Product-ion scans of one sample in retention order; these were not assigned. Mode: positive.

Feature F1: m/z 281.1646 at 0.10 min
m/z 151.0276 <100>, 150.0259 <81>, 149.0223 <57>, 281.1649 <32>, 207.0919 <22>, 206.0901 <9>, 205.0855 <4>, 121.0280 <4>, 123.0338 <3>, 122.0325 <3>, 160.9973 <3>.

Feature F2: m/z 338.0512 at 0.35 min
m/z 179.0371 <100>, 177.0404 <93>, 285.0433 <26>, 88.0637 <17>, 71.0372 <15>, 232.0379 <12>, 230.0414 <10>, 338.0466 <9>, 194.0659 <7>, 266.1064 <6>, 265.0909 <6>, 105.0917 <5>, 90.0598 <4>, 196.0645 <4>, 73.0370 <4>, 201.0552 <4>, 141.0641 <4>, 293.0866 <3>.

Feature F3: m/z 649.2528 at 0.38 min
m/z 649.2565 <100>, 299.1392 <13>, 301.1176 <10>, 631.2538 <8>, 589.2209 <7>, 429.1696 <6>, 260.9266 <6>, 484.8903 <6>, 344.9988 <6>, 349.1417 <5>, 513.2055 <5>, 112.8947 <4>, 531.2332 <4>, 262.9240 <4>, 320.9336 <4>, 484.9517 <4>, 283.1041 <3>, 589.0950 <3>.

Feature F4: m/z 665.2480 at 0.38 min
m/z 500.8690 <100>, 529.2109 <80>, 315.1327 <73>, 605.2347 <57>, 647.2307 <49>, 276.9021 <43>, 629.2236 <41>, 333.1115 <40>, 582.8763 <38>, 278.8995 <36>, 112.8948 <34>, 114.8926 <30>, 292.8781 <28>, 315.0988 <27>, 587.2165 <26>, 604.9111 <26>, 284.9721 <25>, 443.1624 <24>.

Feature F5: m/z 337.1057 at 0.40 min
m/z 337.1054 <100>, 138.9373 <15>, 238.9120 <12>, 236.9143 <10>, 254.8563 <7>, 114.8944 <6>, 136.9408 <5>, 112.8960 <5>, 140.9344 <4>, 180.9659 <1>, 262.7634 <1>, 277.0128 <1>, 238.9893 <1>, 263.0536 <1>, 255.0644 <1>, 136.9760 <1>, 276.9015 <1>, 260.9325 <1>.

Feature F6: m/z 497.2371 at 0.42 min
m/z 497.2363 <100>, 316.9209 <72>, 136.9397 <72>, 218.9429 <55>, 234.9171 <39>, 398.9247 <28>, 300.9472 <23>, 332.8943 <19>, 414.8990 <6>.

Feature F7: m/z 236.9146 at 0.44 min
m/z 138.9381 <100>, 136.9398 <50>, 236.9147 <49>, 194.0942 <6>.

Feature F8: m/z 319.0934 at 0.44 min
m/z 319.0968 <100>, 138.9380 <76>, 136.9394 <51>, 220.9406 <38>, 236.9143 <26>, 218.9424 <21>, 274.9094 <6>, 220.9032 <6>, 234.9173 <6>, 94.9300 <4>, 233.0369 <3>, 122.9242 <3>.

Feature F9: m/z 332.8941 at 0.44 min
m/z 136.9396 <100>, 234.9166 <73>, 332.8933 <30>.

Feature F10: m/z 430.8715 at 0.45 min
m/z 234.9167 <100>, 332.8940 <99>, 136.9395 <79>, 430.8698 <27>, 331.8419 <2>.

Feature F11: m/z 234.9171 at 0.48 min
m/z 136.9397 <100>, 234.9178 <30>.

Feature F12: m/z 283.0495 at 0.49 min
m/z 283.0485 <100>, 241.0938 <2>, 181.0845 <2>, 265.1865 <2>, 114.9611 <2>, 240.0862 <1>, 223.1000 <1>, 229.1012 <1>, 135.0838 <1>, 211.1388 <1>, 229.1624 <1>, 223.1395 <1>, 205.1196 <1>, 171.0197 <1>, 153.0329 <1>, 247.1768 <1>, 197.0685 <1>, 136.0858 <1>.

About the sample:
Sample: run type: pooled QC; method: positive mode QTOF
Data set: Metabolomics Workbench ST000677 - GNPS - Nonalcoholic steatohepatitis (NASH) changes with S.Q. Leptin administrations
MassIVE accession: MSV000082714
